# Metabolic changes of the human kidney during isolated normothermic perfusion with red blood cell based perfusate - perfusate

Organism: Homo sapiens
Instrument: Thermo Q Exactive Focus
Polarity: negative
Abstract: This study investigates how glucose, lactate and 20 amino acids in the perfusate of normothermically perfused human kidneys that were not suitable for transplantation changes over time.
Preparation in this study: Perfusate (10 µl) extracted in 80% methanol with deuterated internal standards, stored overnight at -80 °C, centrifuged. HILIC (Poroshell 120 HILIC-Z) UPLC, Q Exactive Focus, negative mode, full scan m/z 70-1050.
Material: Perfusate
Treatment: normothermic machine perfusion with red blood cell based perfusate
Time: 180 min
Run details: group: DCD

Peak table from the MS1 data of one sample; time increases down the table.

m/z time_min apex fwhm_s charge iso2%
76.970 18.94 9.6e4 4 - -
119.000 18.94 5.0e4 12 - -
288.082 18.95 8.9e4 6 - -
265.148 18.96 8.9e4 75 - -
349.098 18.96 8.2e4 219 - -
173.072 18.96 6.1e4 418 - -
167.987 18.96 5.2e4 107 - -
96.977 18.97 1.3e5 18 - -
196.895 18.97 8.7e4 193 - -
114.936 18.99 4.1e4 99 - -
388.893 19.00 4.4e4 49 - -
119.070 19.01 5.1e4 8 - -
174.899 19.01 4.2e4 10 - -
174.895 19.03 4.8e4 2 - -
270.889 19.04 3.8e4 66 - -
288.949 19.04 3.6e4 59 - -
76.970 19.05 8.5e4 3 - -
119.071 19.06 4.3e4 3 - -
175.020 19.06 3.7e4 3 - -
119.000 19.07 4.6e4 3 - -
174.899 19.08 4.5e4 3 - -
286.917 19.09 3.0e4 52 - -
125.900 19.11 4.4e4 15 - -
122.025 19.12 2.9e4 83 - -
167.983 19.12 2.2e5 364 - -
112.955 19.12 4.5e4 68 - -
266.909 19.12 2.9e4 10 - -
119.069 19.15 5.0e4 14 - -
190.035 19.15 3.7e4 62 - -
216.854 19.17 8.4e4 57 - -
350.861 19.17 4.4e4 59 - -
285.919 19.17 6.7e4 63 - -
79.956 19.17 3.2e4 8 - -
119.071 19.18 3.9e4 4 - -
110.976 19.18 3.4e4 52 - -
125.900 19.20 3.8e4 6 - -
76.970 19.21 1.0e5 18 - -
184.994 19.22 1.1e5 369 - -
289.076 19.22 2.3e5 61 - -
197.903 19.22 4.5e4 65 - -
125.900 19.23 3.7e4 5 - -
96.977 19.25 1.4e5 14 - -
139.007 19.25 4.6e4 47 - -
78.959 19.26 4.4e4 17 - -
159.077 19.27 2.9e4 9 - -
270.062 19.28 4.5e4 58 - -
119.070 19.28 4.3e4 3 - -
357.103 19.28 3.1e4 74 - -
158.952 19.29 9.0e4 49 - -
292.087 19.29 8.0e4 53 - -
78.959 19.29 3.5e4 10 - -
79.956 19.29 2.9e4 5 - -
332.917 19.29 2.9e4 29 - -
119.000 19.30 4.6e4 9 - -
196.910 19.31 1.0e5 75 - -
158.046 19.31 6.2e4 101 - -
159.077 19.32 2.9e4 3 - -
174.899 19.32 5.2e4 55 - -
236.929 19.33 8.4e4 58 - -
424.077 19.33 4.0e4 110 - -
123.022 19.36 7.4e4 288 - -
213.964 19.36 4.6e4 76 - -
119.071 19.36 4.0e4 2 - -
290.078 19.36 3.5e4 38 - -
119.001 19.37 3.9e4 4 - -
76.970 19.39 1.1e5 4 - -
96.977 19.39 1.3e5 3 - -
79.956 19.39 3.0e4 5 - -
125.900 19.43 4.2e4 14 - -
78.959 19.43 2.8e4 3 - -
76.970 19.44 1.1e5 3 - -
273.883 19.44 1.4e5 94 - -
119.071 19.46 3.2e4 1 - -
96.977 19.47 1.2e5 4 - -
79.956 19.48 3.0e4 7 - -
78.959 19.49 2.9e4 17 - -
436.059 19.50 9.8e4 151 - -
96.977 19.51 1.5e5 3 - -
76.970 19.51 1.1e5 7 - -
125.900 19.52 3.8e4 2 - -
117.004 19.52 1.3e5 65 - -
348.104 19.53 1.2e5 69 - -
290.107 19.53 3.9e4 48 - -
272.063 19.55 1.1e5 107 - -
119.000 19.55 4.4e4 16 - -
79.956 19.57 3.9e4 4 - -
186.077 19.59 9.2e4 137 - -
125.900 19.59 3.6e4 8 - -
147.049 19.61 2.9e4 87 - -
79.956 19.63 3.2e4 5 - -
159.077 19.64 2.9e4 53 - -
76.970 19.64 1.2e5 10 - -
96.977 19.66 1.4e5 3 - -
137.035 19.66 3.3e4 186 - -
232.979 19.66 1.5e5 147 - -
288.082 19.67 1.1e5 112 - -
125.900 19.67 3.5e4 5 - -
79.956 19.68 3.4e4 14 - -
119.070 19.70 4.1e4 12 - -
132.030 19.70 3.1e4 74 - -
96.977 19.71 1.4e5 3 - -
348.934 19.71 4.6e4 80 1 -
96.977 19.73 1.4e5 10 - -
76.970 19.77 1.2e5 2 - -
125.900 19.77 3.5e4 6 - -
125.900 19.80 3.5e4 2 - -
125.900 19.83 3.1e4 2 - -
76.970 19.84 1.2e5 7 - -
125.900 19.87 3.5e4 6 - -
615.175 19.89 7.7e4 103 - -
248.989 19.90 4.5e4 68 - -
167.057 19.92 1.8e5 274 - -
229.119 19.92 8.0e4 88 - -
292.115 19.94 4.6e4 56 - -
244.961 19.94 7.4e4 217 - -
96.977 19.95 1.5e5 7 - -
187.072 19.95 3.5e4 69 - -
220.971 19.96 6.7e4 107 - -
79.956 19.96 2.9e4 2 - -
125.900 19.98 3.6e4 7 - -
119.071 19.98 3.4e4 9 - -
168.050 19.99 1.5e5 230 - -
249.987 20.00 3.9e4 67 - -
119.000 20.02 3.7e4 3 - -
76.970 20.04 1.3e5 7 - -
157.976 20.04 5.2e4 220 - -
79.956 20.06 3.0e4 4 - -
119.001 20.07 3.3e4 4 - -
125.900 20.08 3.2e4 4 - -
96.977 20.09 1.4e5 4 - -
125.900 20.13 3.1e4 7 - -
140.986 20.14 5.7e4 5 - -
153.992 20.14 4.1e4 223 - -
222.968 20.14 3.0e4 91 - -
96.977 20.15 1.4e5 4 - -
368.082 20.19 1.2e5 150 - -
364.056 20.19 8.7e4 198 - -
556.156 20.19 6.3e4 136 - -
96.985 20.20 4.2e4 227 - -
76.970 20.21 1.3e5 7 - -
96.977 20.21 1.5e5 4 - -
125.900 20.22 3.2e4 10 - -
140.986 20.22 5.0e4 6 - -
134.865 20.22 3.0e4 22 - -
76.970 20.24 1.3e5 3 - -
236.953 20.24 1.1e5 112 - -
119.001 20.25 3.2e4 15 - -
96.977 20.26 1.4e5 2 - -
173.957 20.28 1.1e5 170 - -
119.070 20.29 3.6e4 10 - -
209.934 20.29 3.1e4 107 - -
208.935 20.31 2.7e5 140 - -
95.980 20.31 2.4e5 305 - -
237.950 20.32 1.3e5 101 - -
119.071 20.34 3.1e4 14 - -
154.947 20.38 1.3e5 172 - -
96.977 20.38 1.6e5 8 - -
125.900 20.38 2.9e4 5 - -
76.970 20.40 1.4e5 10 - -
151.026 20.41 1.2e5 207 - -
557.150 20.43 4.0e4 128 - -
214.022 20.44 4.1e4 93 - -
125.900 20.44 2.9e4 5 - -
96.977 20.44 1.4e5 7 - -
304.079 20.44 5.3e4 105 - -
313.931 20.45 6.5e4 90 - -
555.154 20.49 2.2e5 149 - -
125.900 20.50 2.8e4 6 - -
125.900 20.55 3.1e4 5 - -
96.977 20.56 1.6e5 4 - -
76.970 20.56 1.4e5 8 - -
174.986 20.59 3.0e4 106 - -
96.977 20.60 1.6e5 4 - -
76.970 20.65 1.4e5 5 - -
96.977 20.67 1.5e5 4 - -
577.136 20.68 3.5e4 128 - -
210.932 20.69 1.2e5 130 - -
144.975 20.73 7.1e4 246 - -
96.977 20.74 1.4e5 2 - -
232.925 20.74 3.7e4 113 - -
96.977 20.76 1.4e5 4 - -
140.986 20.76 5.1e4 23 - -
76.970 20.78 1.4e5 3 - -
238.870 20.81 4.0e4 112 - -
119.070 20.81 3.0e4 14 - -
125.900 20.82 3.1e4 10 - -
76.970 20.83 1.3e5 4 - -
162.893 20.83 3.7e4 255 - -
96.977 20.87 1.5e5 3 - -
140.986 20.89 4.6e4 2 - -
125.900 20.89 3.1e4 12 - -
140.986 20.92 5.0e4 2 - -
370.061 20.95 1.5e5 195 1 -
96.977 20.96 1.5e5 7 - -
140.986 20.99 4.8e4 4 - -
143.916 21.01 8.5e4 223 - -
96.977 21.05 1.5e5 4 - -
125.900 21.05 2.9e4 8 - -
76.970 21.11 1.5e5 19 - -
140.986 21.13 4.6e4 16 - -
